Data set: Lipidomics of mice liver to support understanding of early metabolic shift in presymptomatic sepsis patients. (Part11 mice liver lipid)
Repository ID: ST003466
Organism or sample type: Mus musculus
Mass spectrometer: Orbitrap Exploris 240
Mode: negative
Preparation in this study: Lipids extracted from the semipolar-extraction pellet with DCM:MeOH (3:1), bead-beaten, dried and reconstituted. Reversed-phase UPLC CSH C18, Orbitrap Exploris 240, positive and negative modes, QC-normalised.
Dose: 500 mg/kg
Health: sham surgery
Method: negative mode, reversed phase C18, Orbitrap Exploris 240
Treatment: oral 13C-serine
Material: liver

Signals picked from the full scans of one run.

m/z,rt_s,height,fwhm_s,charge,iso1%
931.131,340,9.3e4,6,1,75
958.521,340,8.9e4,7,1,74
891.550,340,7.7e4,6,-,-
1202.462,340,7.1e4,6,1,65
1004.518,340,3.7e5,6,1,58
951.521,340,2.2e5,6,1,55
1007.148,340,1.8e5,6,1,76
212.911,340,1.2e5,3,-,-
1140.494,340,9.2e4,7,1,82
999.504,340,7.2e4,5,1,86
1134.475,340,7.2e4,8,1,57
203.087,341,2.2e5,10,-,-
607.328,341,2.1e5,14,-,-
1013.491,341,1.3e5,7,1,62
1019.506,341,9.3e4,7,1,61
1081.476,341,8.5e4,6,1,62
963.475,341,7.6e4,7,-,-
300.003,341,6.9e4,8,-,-
318.023,341,6.6e4,10,-,-
1022.492,341,6.0e4,10,1,88
494.106,341,1.0e5,36,-,-
274.960,341,8.9e4,12,-,-
804.478,341,8.5e4,6,1,63
1062.480,341,6.8e4,6,-,-
866.449,341,6.2e4,7,-,-
324.942,341,6.2e4,11,-,-
258.952,341,6.0e4,16,-,-
543.224,341,5.8e4,11,-,-
203.082,342,8.7e4,8,-,-
512.166,342,7.6e4,17,1,40
969.494,342,6.8e4,7,-,-
265.148,342,5.8e4,12,-,-
810.508,343,2.3e5,7,1,53
828.479,343,1.5e5,7,1,60
785.507,343,1.5e5,6,-,-
890.449,343,1.1e5,6,1,34
857.132,343,1.1e5,6,-,-
257.955,343,6.5e4,12,-,-
1031.463,343,5.9e4,4,-,-
901.506,343,1.3e5,7,1,58
892.530,343,1.3e5,6,1,59
492.109,343,1.1e5,34,1,31
789.145,343,6.5e4,6,1,79
814.516,343,6.5e4,5,-,-
896.467,343,6.4e4,5,1,54
221.842,344,3.1e5,77,-,-
829.115,344,2.5e5,7,1,84
261.892,344,1.3e5,75,-,-
840.009,344,6.0e4,6,-,-
863.163,345,8.7e4,7,1,87
303.939,347,8.4e4,17,-,-
916.531,347,7.7e4,6,1,58
223.839,347,7.1e4,23,-,-
297.869,347,6.1e4,57,-,-
1007.147,348,1.2e5,7,1,93
929.132,348,9.6e4,7,1,72
956.150,348,8.1e4,7,1,81
803.105,349,1.4e5,7,1,72
263.889,349,8.2e4,50,-,-
893.155,349,3.8e5,7,1,86
1009.123,349,3.1e5,7,1,81
207.837,349,2.4e5,24,-,-
255.822,349,1.6e5,76,-,-
1028.049,349,1.3e5,5,1,73
361.889,349,8.5e4,3,-,-
352.853,349,8.2e4,5,-,-
228.846,349,7.2e4,15,-,-
416.074,349,5.8e4,20,-,-
733.550,351,8.0e4,7,1,48
778.044,351,7.3e4,6,1,57
769.148,352,3.2e5,6,1,60
808.512,353,1.0e5,11,1,48
904.532,354,7.0e4,7,-,-
936.520,357,1.2e5,13,-,-
909.090,357,6.9e4,7,1,72
878.033,357,3.2e5,5,1,70
868.003,357,2.1e5,5,1,55
249.978,357,2.0e5,11,-,-
215.868,357,1.9e5,30,-,-
229.920,357,1.2e5,31,-,-
225.897,357,1.2e5,5,-,-
231.917,357,1.0e5,18,-,-
831.112,357,9.1e4,6,1,75
888.061,357,9.1e4,7,1,71
868.531,358,3.7e5,14,1,43
806.135,358,2.5e5,6,1,66
802.122,358,8.4e4,6,1,74
792.515,358,6.0e4,5,-,-
930.501,359,1.8e5,13,-,-
998.490,359,1.2e5,16,-,-
259.816,359,6.0e4,37,-,-
308.907,359,1.0e5,63,-,-
858.504,359,6.4e4,8,-,-
220.814,359,6.3e4,20,-,-
791.519,359,5.9e4,11,-,-
294.954,359,5.8e4,20,-,-
313.054,361,9.8e4,32,-,-
203.978,361,6.5e4,8,-,-
365.884,361,6.1e4,24,-,-
502.138,361,1.4e5,10,-,-
504.135,361,9.3e4,16,-,-
1052.439,361,7.6e4,5,-,-
222.985,361,6.6e4,12,-,-
347.020,361,6.3e4,7,-,-
362.934,361,6.2e4,4,-,-
608.330,362,9.9e4,7,-,-
342.051,362,7.6e4,41,-,-
953.122,362,6.1e4,4,-,-
204.974,363,2.3e5,40,-,-
228.960,363,1.9e5,41,-,-
922.482,363,1.8e5,6,-,-
212.946,363,7.5e4,7,-,-
1067.482,363,6.4e4,7,-,-
1048.504,363,2.8e5,9,1,68
252.997,363,2.8e5,9,-,-
841.534,363,2.3e5,8,1,68
254.957,363,2.3e5,14,-,-
902.523,363,2.0e5,8,1,42
271.007,363,1.8e5,11,-,-
908.518,363,1.5e5,8,1,82
565.282,363,1.4e5,9,-,-
208.977,363,1.3e5,7,-,-
1038.478,363,1.2e5,5,1,70
211.949,363,9.0e4,5,-,-
297.003,363,8.1e4,4,-,-
900.488,363,7.4e4,4,-,-
246.965,363,7.3e4,7,-,-
1012.532,363,7.2e4,5,-,-
900.575,363,6.7e4,5,-,-
814.516,363,6.2e4,6,-,-
1053.446,363,6.1e4,3,-,-
854.494,364,3.7e5,7,1,54
986.533,364,3.1e5,7,1,56
721.147,364,2.4e5,6,1,52
916.465,364,2.4e5,8,1,60
720.149,364,2.1e5,6,-,-
984.453,364,1.7e5,6,-,-
790.516,364,1.6e5,10,-,-
828.561,364,1.4e5,6,-,-
970.491,364,1.2e5,7,-,-
817.151,364,1.2e5,5,1,65
1002.507,364,9.3e4,3,-,-
999.493,364,8.6e4,10,-,-
366.911,364,7.2e4,6,-,-
543.224,364,7.0e4,5,-,-
746.168,364,3.0e5,5,1,62
719.148,364,2.8e5,5,-,-
593.122,364,2.0e5,6,1,59
892.532,364,2.0e5,7,1,61
934.521,364,1.4e5,8,1,77
1054.523,364,1.3e5,8,-,-
867.550,364,1.2e5,9,-,-
964.539,364,1.1e5,6,-,-
348.984,364,7.5e4,9,-,-
840.531,365,3.6e5,6,-,-
866.069,365,1.3e5,3,-,-
229.874,365,1.2e5,31,-,-
239.949,365,1.2e5,11,-,-
864.071,365,8.6e4,5,-,-
683.171,365,7.2e4,5,-,-
856.040,365,7.1e4,5,-,-
1116.492,366,1.4e5,8,-,-
602.482,366,1.0e5,5,-,-
849.146,366,9.1e4,5,-,-
800.496,366,8.2e4,8,-,-
614.132,366,7.9e4,5,-,-
989.209,367,2.3e5,7,-,-
1110.475,367,1.3e5,8,-,-
803.553,367,1.2e5,14,-,-
954.502,367,9.0e4,8,-,-
782.534,367,7.9e4,5,-,-
964.108,367,1.6e5,5,-,-
1005.094,367,1.5e5,7,-,-
991.107,367,1.1e5,9,-,-
1026.114,367,1.1e5,8,-,-
1105.140,367,1.1e5,8,-,-
227.493,367,1.0e5,7,-,-
931.506,367,1.0e5,13,-,-
297.047,368,3.3e5,5,-,-
1016.088,368,3.1e5,8,1,69
990.202,368,2.3e5,6,-,-
201.071,368,1.7e5,10,-,-
902.215,368,1.7e5,3,-,-
862.559,368,1.6e5,9,1,42
964.191,368,1.6e5,7,-,-
1027.115,368,1.5e5,9,1,88
1039.207,368,1.1e5,6,1,76
1060.130,368,1.0e5,7,-,-
1104.140,368,9.3e4,7,-,-
1002.088,368,9.0e4,5,1,87
939.213,368,8.1e4,6,-,-
225.025,368,3.2e5,5,-,-
919.183,368,3.0e5,7,1,76
387.097,368,2.8e5,6,1,37
203.082,368,1.9e5,8,-,-
203.074,368,1.8e5,11,-,-
921.105,368,1.7e5,6,1,92
913.192,368,1.4e5,4,-,-
804.479,368,1.4e5,8,-,-
931.133,368,1.4e5,5,1,73
